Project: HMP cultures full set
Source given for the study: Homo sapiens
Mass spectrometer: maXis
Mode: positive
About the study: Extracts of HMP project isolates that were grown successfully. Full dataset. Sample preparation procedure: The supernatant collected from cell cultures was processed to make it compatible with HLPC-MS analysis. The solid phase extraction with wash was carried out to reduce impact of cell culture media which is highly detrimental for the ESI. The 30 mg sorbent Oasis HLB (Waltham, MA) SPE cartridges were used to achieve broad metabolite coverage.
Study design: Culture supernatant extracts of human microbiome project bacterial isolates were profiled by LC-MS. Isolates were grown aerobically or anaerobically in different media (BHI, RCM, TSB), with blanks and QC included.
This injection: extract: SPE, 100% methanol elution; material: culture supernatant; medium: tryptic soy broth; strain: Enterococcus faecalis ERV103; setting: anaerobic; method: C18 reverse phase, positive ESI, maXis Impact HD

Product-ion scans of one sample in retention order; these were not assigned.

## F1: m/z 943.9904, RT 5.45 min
| m/z | I(rel) |
| --- | --- |
| 80.9469 | 105 |
| 115.9622 | 90 |
| 132.9909 | 82 |
| 192.0673 | 101 |
| 281.8001 | 79 |
| 306.9442 | 94 |
| 340.2896 | 79 |
| 349.9291 | 75 |
| 386.7437 | 79 |
| 415.1395 | 101 |
| 424.6708 | 75 |
| 454.9338 | 75 |
| 456.8333 | 90 |
| 480.7300 | 86 |
| 517.2789 | 105 |
| 537.3717 | 120 |
| 622.9334 | 75 |
| 637.5687 | 75 |
| 815.8872 | 75 |
| 824.0014 | 90 |
| 870.8844 | 101 |
| 943.9966 | 999 |

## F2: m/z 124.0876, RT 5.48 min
| m/z | I(rel) |
| --- | --- |
| 78.0320 | 51 |
| 83.0590 | 43 |
| 84.9404 | 60 |
| 124.0874 | 999 |

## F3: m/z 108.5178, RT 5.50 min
| m/z | I(rel) |
| --- | --- |
| 76.0192 | 329 |
| 83.0592 | 197 |
| 87.0021 | 999 |
| 96.0078 | 815 |
| 97.0304 | 421 |

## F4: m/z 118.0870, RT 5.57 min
| m/z | I(rel) |
| --- | --- |
| 75.9356 | 98 |
| 76.9312 | 44 |
| 98.0177 | 109 |
| 118.0885 | 999 |

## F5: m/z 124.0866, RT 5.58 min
| m/z | I(rel) |
| --- | --- |
| 107.0612 | 84 |
| 109.9416 | 131 |
| 113.9631 | 122 |
| 124.0897 | 999 |

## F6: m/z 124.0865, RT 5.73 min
| m/z | I(rel) |
| --- | --- |
| 78.0350 | 75 |
| 83.0604 | 127 |
| 84.0555 | 95 |
| 102.9481 | 75 |
| 107.0748 | 72 |
| 115.9640 | 59 |
| 124.0886 | 999 |

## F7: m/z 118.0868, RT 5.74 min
| m/z | I(rel) |
| --- | --- |
| 76.9346 | 143 |
| 78.9866 | 78 |
| 98.0169 | 103 |
| 118.0876 | 999 |

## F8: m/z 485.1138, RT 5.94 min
| m/z | I(rel) |
| --- | --- |
| 180.0214 | 29 |
| 195.1110 | 40 |
| 208.0327 | 36 |
| 229.1571 | 32 |
| 240.8697 | 33 |
| 246.8828 | 48 |
| 256.9372 | 36 |
| 266.9810 | 36 |
| 276.9234 | 32 |
| 285.1524 | 34 |
| 300.9157 | 30 |
| 303.1861 | 29 |
| 318.9490 | 41 |
| 331.2197 | 34 |
| 353.3601 | 30 |
| 374.9052 | 32 |
| 429.5168 | 34 |
| 446.8701 | 33 |
| 446.9741 | 40 |
| 462.1329 | 33 |
| 467.0295 | 33 |
| 485.1152 | 999 |

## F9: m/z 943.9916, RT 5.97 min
| m/z | I(rel) |
| --- | --- |
| 198.0121 | 79 |
| 229.1158 | 79 |
| 316.1900 | 46 |
| 322.9441 | 67 |
| 386.8275 | 97 |
| 407.7282 | 56 |
| 415.6745 | 74 |
| 416.8587 | 63 |
| 430.7672 | 65 |
| 448.0186 | 46 |
| 470.8511 | 44 |
| 497.2165 | 56 |
| 559.7193 | 65 |
| 590.9917 | 56 |
| 614.6139 | 49 |
| 661.8150 | 63 |
| 682.2422 | 56 |
| 729.8157 | 56 |
| 846.1400 | 51 |
| 846.6819 | 72 |
| 884.4850 | 51 |
| 943.9886 | 999 |

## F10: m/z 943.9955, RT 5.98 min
| m/z | I(rel) |
| --- | --- |
| 126.0308 | 50 |
| 219.0366 | 41 |
| 220.8647 | 45 |
| 254.1012 | 45 |
| 272.9592 | 43 |
| 274.8823 | 43 |
| 295.9371 | 50 |
| 337.2156 | 62 |
| 401.0411 | 43 |
| 421.8260 | 41 |
| 463.2899 | 82 |
| 485.2766 | 45 |
| 507.5022 | 50 |
| 508.9410 | 47 |
| 525.2003 | 45 |
| 532.8926 | 45 |
| 580.8985 | 56 |
| 611.6540 | 43 |
| 726.9851 | 50 |
| 811.7007 | 54 |
| 854.8721 | 56 |
| 943.9920 | 999 |

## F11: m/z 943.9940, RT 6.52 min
| m/z | I(rel) |
| --- | --- |
| 168.0462 | 59 |
| 184.8688 | 59 |
| 267.9200 | 67 |
| 293.1361 | 64 |
| 295.1112 | 61 |
| 318.7966 | 99 |
| 319.1471 | 59 |
| 358.1621 | 53 |
| 385.1441 | 72 |
| 433.3203 | 64 |
| 442.8367 | 61 |
| 527.1896 | 64 |
| 555.6024 | 56 |
| 599.8099 | 56 |
| 648.6886 | 64 |
| 672.5850 | 72 |
| 733.5305 | 64 |
| 753.6873 | 53 |
| 771.0590 | 53 |
| 801.7896 | 53 |
| 916.9777 | 59 |
| 943.9879 | 999 |

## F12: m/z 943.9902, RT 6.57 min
| m/z | I(rel) |
| --- | --- |
| 184.8875 | 75 |
| 213.0429 | 72 |
| 230.9260 | 90 |
| 293.1108 | 97 |
| 302.8670 | 111 |
| 326.1699 | 72 |
| 349.2031 | 90 |
| 371.7855 | 72 |
| 405.2310 | 93 |
| 416.9393 | 90 |
| 430.8186 | 72 |
| 469.8103 | 83 |
| 486.9799 | 75 |
| 626.6163 | 72 |
| 718.5058 | 72 |
| 736.5872 | 75 |
| 742.9893 | 75 |
| 752.9963 | 119 |
| 760.7255 | 75 |
| 830.9716 | 90 |
| 932.6345 | 83 |
| 943.9918 | 999 |

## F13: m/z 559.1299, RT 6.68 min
| m/z | I(rel) |
| --- | --- |
| 145.0984 | 20 |
| 160.9830 | 23 |
| 184.8897 | 21 |
| 225.0461 | 20 |
| 225.0758 | 22 |
| 227.0419 | 35 |
| 265.0031 | 40 |
| 300.8907 | 19 |
| 301.0439 | 22 |
| 371.1046 | 33 |
| 372.1064 | 25 |
| 374.7520 | 24 |
| 422.9261 | 22 |
| 424.6564 | 19 |
| 430.1972 | 20 |
| 472.1279 | 21 |
| 476.0949 | 31 |
| 477.5739 | 22 |
| 500.6660 | 19 |
| 518.0010 | 28 |
| 557.3140 | 21 |
| 559.1317 | 999 |

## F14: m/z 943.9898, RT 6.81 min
| m/z | I(rel) |
| --- | --- |
| 80.9470 | 85 |
| 117.9604 | 125 |
| 148.0622 | 116 |
| 233.0276 | 107 |
| 276.8981 | 94 |
| 289.8976 | 107 |
| 353.8385 | 98 |
| 357.1450 | 116 |
| 359.8008 | 125 |
| 399.2885 | 85 |
| 415.2696 | 98 |
| 453.8429 | 98 |
| 474.9842 | 116 |
| 489.2702 | 94 |
| 519.9750 | 94 |
| 528.7043 | 85 |
| 590.9918 | 98 |
| 789.1870 | 89 |
| 804.0892 | 116 |
| 828.3943 | 89 |
| 856.5473 | 116 |
| 943.9859 | 999 |

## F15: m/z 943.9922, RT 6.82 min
| m/z | I(rel) |
| --- | --- |
| 149.0123 | 65 |
| 162.9075 | 62 |
| 171.1005 | 72 |
| 213.0093 | 62 |
| 241.1076 | 111 |
| 277.0971 | 52 |
| 277.9328 | 65 |
| 310.0533 | 52 |
| 338.1945 | 55 |
| 357.8669 | 59 |
| 412.2121 | 82 |
| 432.8908 | 65 |
| 438.0400 | 69 |
| 553.1264 | 55 |
| 608.6497 | 59 |
| 633.0876 | 59 |
| 646.7495 | 62 |
| 834.7634 | 65 |
| 886.0264 | 88 |
| 893.3425 | 55 |
| 902.1917 | 127 |
| 943.9984 | 999 |

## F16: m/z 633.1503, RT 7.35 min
| m/z | I(rel) |
| --- | --- |
| 164.0945 | 25 |
| 189.8702 | 24 |
| 220.0497 | 36 |
| 223.0680 | 62 |
| 224.0551 | 30 |
| 269.9661 | 30 |
| 284.0308 | 29 |
| 284.8054 | 24 |
| 299.1060 | 30 |
| 326.1080 | 24 |
| 355.0666 | 29 |
| 356.0752 | 34 |
| 357.0747 | 44 |
| 358.0773 | 31 |
| 361.0284 | 27 |
| 363.8434 | 28 |
| 460.8292 | 34 |
| 467.1651 | 28 |
| 497.7120 | 28 |
| 510.0155 | 28 |
| 515.1222 | 25 |
| 633.1515 | 999 |

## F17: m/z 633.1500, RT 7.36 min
| m/z | I(rel) |
| --- | --- |
| 91.0582 | 33 |
| 164.9039 | 44 |
| 183.0937 | 32 |
| 208.9837 | 40 |
| 225.0591 | 36 |
| 282.0685 | 33 |
| 285.8245 | 36 |
| 288.9508 | 40 |
| 291.7963 | 46 |
| 299.0656 | 79 |
| 357.0626 | 33 |
| 359.2700 | 57 |
| 371.1046 | 40 |
| 387.7426 | 33 |
| 429.0777 | 44 |
| 434.6903 | 43 |
| 473.2885 | 52 |
| 534.6909 | 36 |
| 576.8721 | 36 |
| 579.4872 | 36 |
| 631.3214 | 63 |
| 633.1491 | 999 |

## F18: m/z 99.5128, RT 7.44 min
| m/z | I(rel) |
| --- | --- |
| 83.0826 | 49 |
| 88.0064 | 176 |
| 93.0014 | 88 |
| 96.0100 | 113 |
| 96.9660 | 131 |
| 97.0104 | 999 |
| 97.0659 | 56 |
| 97.1354 | 85 |
| 98.0070 | 88 |

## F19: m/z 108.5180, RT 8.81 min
| m/z | I(rel) |
| --- | --- |
| 81.0730 | 999 |
| 87.0031 | 882 |
| 92.0499 | 470 |

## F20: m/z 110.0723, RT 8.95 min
| m/z | I(rel) |
| --- | --- |
| 88.0062 | 745 |
| 89.0002 | 147 |
| 97.0107 | 781 |
| 97.9984 | 162 |
| 100.0215 | 208 |
| 106.0044 | 122 |
| 106.0156 | 198 |
| 107.0122 | 157 |
| 108.0719 | 112 |
| 110.0713 | 999 |

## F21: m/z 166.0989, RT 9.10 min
| m/z | I(rel) |
| --- | --- |
| 80.9495 | 67 |
| 83.0595 | 128 |
| 84.0420 | 52 |
| 107.0107 | 70 |
| 115.9647 | 76 |
| 121.0759 | 73 |
| 124.0668 | 70 |
| 124.0874 | 999 |
| 125.0843 | 109 |
| 138.1012 | 79 |
| 141.0894 | 36 |
| 148.0901 | 121 |
| 149.0751 | 103 |
| 149.1067 | 49 |
| 150.0678 | 52 |
| 151.0178 | 228 |
| 166.0985 | 701 |

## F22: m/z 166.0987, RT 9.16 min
| m/z | I(rel) |
| --- | --- |
| 83.0616 | 115 |
| 84.0840 | 66 |
| 85.0329 | 64 |
| 85.0742 | 37 |
| 107.0603 | 97 |
| 109.0767 | 45 |
| 117.9515 | 51 |
| 121.0790 | 89 |
| 124.0864 | 414 |
| 125.0861 | 132 |
| 126.0688 | 70 |
| 137.9666 | 39 |
| 139.0898 | 49 |
| 141.0655 | 43 |
| 148.0893 | 72 |
| 149.0529 | 35 |
| 149.0814 | 37 |
| 151.0046 | 56 |
| 166.0987 | 999 |

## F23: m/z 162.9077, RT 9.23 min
| m/z | I(rel) |
| --- | --- |
| 76.9340 | 760 |
| 83.0601 | 999 |
| 91.9676 | 478 |
| 96.0675 | 413 |
| 111.0570 | 413 |
| 119.0602 | 261 |
| 122.0781 | 695 |
| 133.9823 | 456 |
| 135.0573 | 500 |
| 146.0747 | 695 |
| 147.0927 | 434 |
| 148.0819 | 391 |
| 157.9859 | 304 |
| 161.0913 | 521 |

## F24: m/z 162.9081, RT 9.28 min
| m/z | I(rel) |
| --- | --- |
| 82.9446 | 301 |
| 96.0539 | 226 |
| 110.9494 | 509 |
| 121.0759 | 207 |
| 123.0929 | 320 |
| 124.0765 | 565 |
| 127.9365 | 377 |
| 132.9677 | 320 |
| 133.0708 | 358 |
| 135.9442 | 339 |
| 136.0841 | 301 |
| 137.1010 | 377 |
| 146.0733 | 999 |
| 146.0929 | 471 |
| 147.0706 | 320 |
| 147.0900 | 415 |
| 157.9855 | 679 |

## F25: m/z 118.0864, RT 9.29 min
| m/z | I(rel) |
| --- | --- |
| 104.9436 | 54 |
| 115.9578 | 109 |
| 118.0875 | 999 |

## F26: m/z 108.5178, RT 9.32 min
| m/z | I(rel) |
| --- | --- |
| 97.0093 | 438 |
| 98.9493 | 368 |
| 106.0134 | 999 |

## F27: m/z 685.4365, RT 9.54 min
| m/z | I(rel) |
| --- | --- |
| 685.4366 | 999 |

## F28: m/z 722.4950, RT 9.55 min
| m/z | I(rel) |
| --- | --- |
| 251.0485 | 43 |
| 307.1097 | 26 |
| 327.0783 | 150 |
| 328.0822 | 13 |
| 383.1420 | 72 |
| 384.1457 | 13 |
| 439.2033 | 220 |
| 440.2029 | 59 |
| 495.2672 | 364 |
| 496.2711 | 95 |
| 497.2706 | 18 |
| 551.3280 | 74 |
| 552.3325 | 21 |
| 607.3889 | 82 |
| 608.3970 | 48 |
| 663.4550 | 402 |
| 664.4573 | 189 |
| 665.4625 | 21 |
| 685.2933 | 13 |
| 685.4372 | 999 |
| 686.4391 | 237 |
| 687.4348 | 14 |

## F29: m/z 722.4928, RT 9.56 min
| m/z | I(rel) |
| --- | --- |
| 251.0450 | 44 |
| 327.0793 | 172 |
| 328.0798 | 30 |
| 363.1718 | 16 |
| 383.1414 | 126 |
| 384.1462 | 23 |
| 439.2035 | 244 |
| 440.2085 | 65 |
| 495.2672 | 350 |
| 496.2725 | 123 |
| 497.2828 | 21 |
| 551.3309 | 80 |
| 552.3356 | 21 |
| 553.3393 | 17 |
| 607.3925 | 123 |
| 608.3932 | 44 |
| 663.4548 | 426 |
| 664.4559 | 215 |
| 665.4565 | 39 |
| 685.4357 | 999 |
| 686.4420 | 286 |
| 687.4469 | 27 |

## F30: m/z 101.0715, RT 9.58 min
| m/z | I(rel) |
| --- | --- |
| 100.0772 | 287 |
| 100.1146 | 98 |
| 101.0708 | 999 |

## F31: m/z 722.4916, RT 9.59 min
| m/z | I(rel) |
| --- | --- |
| 80.9549 | 63 |
| 87.9782 | 49 |
| 215.9999 | 53 |
| 233.0338 | 49 |
| 251.0388 | 73 |
| 252.0748 | 57 |
| 327.0798 | 225 |
| 383.1569 | 77 |
| 385.8710 | 73 |
| 439.2007 | 146 |
| 440.2174 | 95 |
| 495.2661 | 330 |
| 496.2732 | 140 |
| 588.5460 | 69 |
| 590.8548 | 59 |
| 607.3921 | 197 |
| 608.4040 | 75 |
| 663.4517 | 415 |
| 664.4564 | 290 |
| 665.4557 | 97 |
| 685.4342 | 999 |
| 686.4377 | 286 |

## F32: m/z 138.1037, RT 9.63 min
| m/z | I(rel) |
| --- | --- |
| 80.9474 | 100 |
| 96.9396 | 79 |
| 98.0736 | 122 |
| 98.0951 | 92 |
| 109.0786 | 57 |
| 110.0720 | 109 |
| 120.0839 | 118 |
| 120.9203 | 83 |
| 138.1031 | 999 |

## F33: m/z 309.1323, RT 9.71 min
| m/z | I(rel) |
| --- | --- |
| 82.9498 | 98 |
| 115.0735 | 82 |
| 140.1439 | 66 |
| 179.1023 | 51 |
| 184.8819 | 101 |
| 198.0700 | 101 |
| 225.1107 | 82 |
| 226.9707 | 70 |
| 244.9759 | 195 |
| 249.1125 | 94 |
| 249.1699 | 55 |
| 262.9750 | 78 |
| 266.1469 | 90 |
| 268.2964 | 62 |
| 272.9214 | 78 |
| 307.1118 | 82 |
| 307.1507 | 66 |
| 307.1950 | 125 |
| 307.2180 | 98 |
| 309.1324 | 999 |

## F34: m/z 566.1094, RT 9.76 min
| m/z | I(rel) |
| --- | --- |
| 75.0429 | 192 |
| 91.0583 | 279 |
| 131.0394 | 188 |
| 149.0433 | 549 |
| 167.0584 | 401 |
| 225.0265 | 131 |
| 225.0430 | 135 |
| 227.0507 | 131 |
| 266.9951 | 135 |
| 281.2963 | 389 |
| 282.2823 | 999 |
| 284.2797 | 151 |
| 299.0876 | 151 |
| 299.3130 | 156 |
| 309.3310 | 319 |
| 310.3103 | 725 |
| 311.3095 | 180 |
| 323.0037 | 258 |
| 324.9956 | 143 |
| 327.3369 | 237 |
| 328.3370 | 151 |
| 501.0094 | 143 |

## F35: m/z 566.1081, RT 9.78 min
| m/z | I(rel) |
| --- | --- |
| 91.0589 | 260 |
| 137.0633 | 144 |
| 147.0644 | 232 |
| 149.0446 | 547 |
| 149.0668 | 204 |
| 167.0564 | 512 |
| 207.0340 | 124 |
| 221.0810 | 236 |
| 281.2969 | 272 |
| 282.2801 | 999 |
| 283.2844 | 448 |
| 299.3022 | 719 |
| 310.3133 | 280 |
| 311.3158 | 124 |
| 327.3251 | 324 |
| 344.9668 | 112 |
| 397.0871 | 132 |
| 399.0135 | 116 |
| 444.9615 | 176 |
| 458.0326 | 124 |
| 498.9452 | 152 |
| 563.4078 | 140 |

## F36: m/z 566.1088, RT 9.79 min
| m/z | I(rel) |
| --- | --- |
| 91.0585 | 159 |
| 147.0600 | 249 |
| 149.0462 | 999 |
| 150.0463 | 396 |
| 167.0571 | 355 |
| 224.0695 | 143 |
| 225.0438 | 118 |
| 239.0975 | 322 |
| 266.9939 | 114 |
| 281.2867 | 208 |
| 282.2735 | 481 |
| 283.2855 | 159 |
| 285.0102 | 126 |
| 298.0399 | 110 |
| 299.3085 | 465 |
| 309.3233 | 139 |
| 310.3073 | 310 |
| 323.0071 | 126 |
| 327.3341 | 404 |
| 402.9868 | 110 |
| 498.0131 | 114 |
| 500.9593 | 139 |

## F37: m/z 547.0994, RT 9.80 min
| m/z | I(rel) |
| --- | --- |
| 91.0576 | 947 |
| 92.0595 | 353 |
| 147.0654 | 320 |
| 149.0441 | 999 |
| 167.0546 | 698 |
| 193.0995 | 170 |
| 213.0322 | 122 |
| 221.0856 | 151 |
| 239.0929 | 221 |
| 323.0035 | 193 |
| 355.0708 | 212 |
| 380.9054 | 165 |
| 383.1927 | 127 |
| 386.9723 | 137 |
| 457.0226 | 127 |
| 505.9802 | 132 |
| 509.0168 | 127 |
| 517.9679 | 137 |
| 539.5020 | 127 |
| 544.3900 | 179 |
| 545.3691 | 471 |
| 545.5258 | 151 |

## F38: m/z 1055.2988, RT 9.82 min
| m/z | I(rel) |
| --- | --- |
| 149.0450 | 370 |
| 207.0331 | 106 |
| 221.0839 | 161 |
| 225.0412 | 312 |
| 226.0452 | 107 |
| 239.0956 | 739 |
| 240.0948 | 114 |
| 281.0514 | 192 |
| 295.0996 | 174 |
| 299.0630 | 823 |
| 300.0590 | 223 |
| 344.9766 | 167 |
| 355.0714 | 999 |
| 356.0777 | 223 |
| 357.0695 | 143 |
| 358.0636 | 127 |
| 359.0241 | 158 |
| 429.0903 | 317 |
| 503.1068 | 533 |
| 504.1093 | 190 |
| 577.1265 | 164 |
| 1055.2974 | 231 |

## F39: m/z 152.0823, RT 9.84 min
| m/z | I(rel) |
| --- | --- |
| 98.0673 | 112 |
| 107.0626 | 146 |
| 109.0772 | 83 |
| 110.0706 | 166 |
| 111.0587 | 96 |
| 111.0887 | 166 |
| 112.0768 | 108 |
| 123.0923 | 96 |
| 124.0857 | 92 |
| 134.0739 | 67 |
| 152.0830 | 999 |

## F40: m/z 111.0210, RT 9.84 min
| m/z | I(rel) |
| --- | --- |
| 79.0005 | 308 |
| 83.0585 | 89 |
| 86.9397 | 93 |
| 88.0060 | 378 |
| 89.0018 | 140 |
| 97.0089 | 999 |
| 98.0070 | 238 |
| 100.9516 | 126 |
| 101.0117 | 140 |
| 106.0143 | 117 |
| 109.0182 | 182 |

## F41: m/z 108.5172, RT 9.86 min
| m/z | I(rel) |
| --- | --- |
| 108.0546 | 507 |
| 108.0842 | 999 |

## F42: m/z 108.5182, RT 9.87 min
| m/z | I(rel) |
| --- | --- |
| 93.0515 | 807 |
| 95.0470 | 999 |

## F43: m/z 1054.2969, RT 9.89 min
| m/z | I(rel) |
| --- | --- |
| 149.0470 | 439 |
| 167.0555 | 180 |
| 168.0575 | 205 |
| 221.0866 | 350 |
| 225.0439 | 723 |
| 239.0947 | 813 |
| 266.9987 | 163 |
| 281.0514 | 239 |
| 295.1035 | 245 |
| 299.0632 | 952 |
| 300.0618 | 205 |
| 301.0621 | 186 |
| 341.0197 | 401 |
| 344.9692 | 245 |
| 355.0671 | 999 |
| 356.0696 | 300 |
| 357.0703 | 188 |
| 359.0317 | 439 |
| 429.0924 | 357 |
| 430.0936 | 277 |
| 503.1067 | 528 |
| 577.1304 | 194 |

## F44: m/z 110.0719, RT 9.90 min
| m/z | I(rel) |
| --- | --- |
| 88.0046 | 233 |
| 97.0101 | 108 |
| 106.0097 | 85 |
| 107.0144 | 57 |
| 110.0732 | 999 |

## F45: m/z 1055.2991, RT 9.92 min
| m/z | I(rel) |
| --- | --- |
| 149.0430 | 411 |
| 167.0565 | 376 |
| 221.0809 | 317 |
| 225.0449 | 366 |
| 239.0971 | 965 |
| 240.0947 | 280 |
| 281.0540 | 232 |
| 285.0132 | 292 |
| 299.0630 | 999 |
| 300.0644 | 306 |
| 355.0717 | 965 |
| 356.0736 | 405 |
| 357.0638 | 198 |
| 359.0270 | 275 |
| 360.0280 | 243 |
| 369.1266 | 195 |
| 429.0920 | 772 |
| 503.1093 | 628 |
| 504.1115 | 235 |
| 505.1082 | 247 |
| 577.1263 | 212 |
| 1055.2964 | 321 |

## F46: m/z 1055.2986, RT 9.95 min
| m/z | I(rel) |
| --- | --- |
| 149.0458 | 442 |
| 207.0325 | 143 |
| 221.0827 | 393 |
| 222.0831 | 155 |
| 225.0452 | 588 |
| 239.0945 | 999 |
| 241.0947 | 168 |
| 265.0188 | 155 |
| 281.0504 | 202 |
| 285.0085 | 240 |
| 295.1027 | 148 |
| 299.0621 | 870 |
| 300.0622 | 227 |
| 355.0688 | 893 |
| 356.0682 | 371 |
| 359.0281 | 191 |
| 429.0873 | 593 |
| 431.0797 | 200 |
| 503.1088 | 503 |
| 504.1129 | 205 |
| 577.1221 | 163 |
| 1055.2993 | 158 |

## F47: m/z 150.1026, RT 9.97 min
| m/z | I(rel) |
| --- | --- |
| 80.9463 | 150 |
| 84.0317 | 103 |
| 92.0434 | 75 |
| 108.0380 | 71 |
| 108.0740 | 115 |
| 109.0795 | 118 |
| 110.0739 | 150 |
| 111.0838 | 99 |
| 116.9667 | 87 |
| 123.0589 | 130 |
| 133.0733 | 201 |
| 134.0823 | 91 |
| 136.1008 | 111 |
| 150.1046 | 999 |

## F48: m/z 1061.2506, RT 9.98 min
| m/z | I(rel) |
| --- | --- |
| 149.0454 | 40 |
| 221.0840 | 49 |
| 225.0451 | 36 |
| 239.0940 | 64 |
| 240.0959 | 60 |
| 241.0983 | 79 |
| 281.0512 | 54 |
| 299.0596 | 51 |
| 341.0199 | 36 |
| 355.0685 | 73 |
| 356.0657 | 69 |
| 357.0703 | 76 |
| 358.0697 | 36 |
| 359.0307 | 49 |
| 361.0361 | 40 |
| 368.9575 | 37 |
| 416.0245 | 35 |
| 429.0870 | 48 |
| 430.0879 | 41 |
| 1058.3024 | 37 |
| 1059.2499 | 999 |
| 1061.2488 | 925 |

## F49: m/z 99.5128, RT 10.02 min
| m/z | I(rel) |
| --- | --- |
| 74.9367 | 13 |
| 77.9992 | 39 |
| 79.0001 | 107 |
| 83.9965 | 28 |
| 87.0048 | 304 |
| 88.0047 | 555 |
| 89.0036 | 77 |
| 90.9485 | 16 |
| 92.9447 | 17 |
| 96.0100 | 296 |
| 97.0095 | 999 |
| 98.0066 | 176 |

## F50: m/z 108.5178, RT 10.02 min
| m/z | I(rel) |
| --- | --- |
| 75.9501 | 19 |
| 76.9343 | 19 |
| 77.0055 | 15 |
| 77.9996 | 85 |
| 86.0067 | 184 |
| 87.0044 | 999 |
| 87.0809 | 19 |
| 87.1245 | 13 |
| 88.0049 | 53 |
| 89.9397 | 14 |
| 90.9504 | 28 |
| 93.9520 | 14 |
| 94.0888 | 14 |
| 95.0124 | 85 |
| 96.0098 | 399 |
| 97.0111 | 59 |
| 97.9534 | 13 |
| 98.0114 | 29 |
| 99.9505 | 45 |
| 101.0134 | 14 |
| 104.0180 | 14 |
| 106.0160 | 22 |

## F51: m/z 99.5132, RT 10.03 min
| m/z | I(rel) |
| --- | --- |
| 74.9399 | 13 |
| 77.9988 | 64 |
| 78.9985 | 65 |
| 79.9978 | 27 |
| 82.9983 | 15 |
| 83.9958 | 18 |
| 84.9929 | 11 |
| 87.0045 | 814 |
| 88.0053 | 500 |
| 89.0024 | 93 |
| 90.9488 | 57 |
| 91.0096 | 14 |
| 93.0000 | 17 |
| 96.0101 | 526 |
| 97.0104 | 999 |
| 98.0080 | 194 |
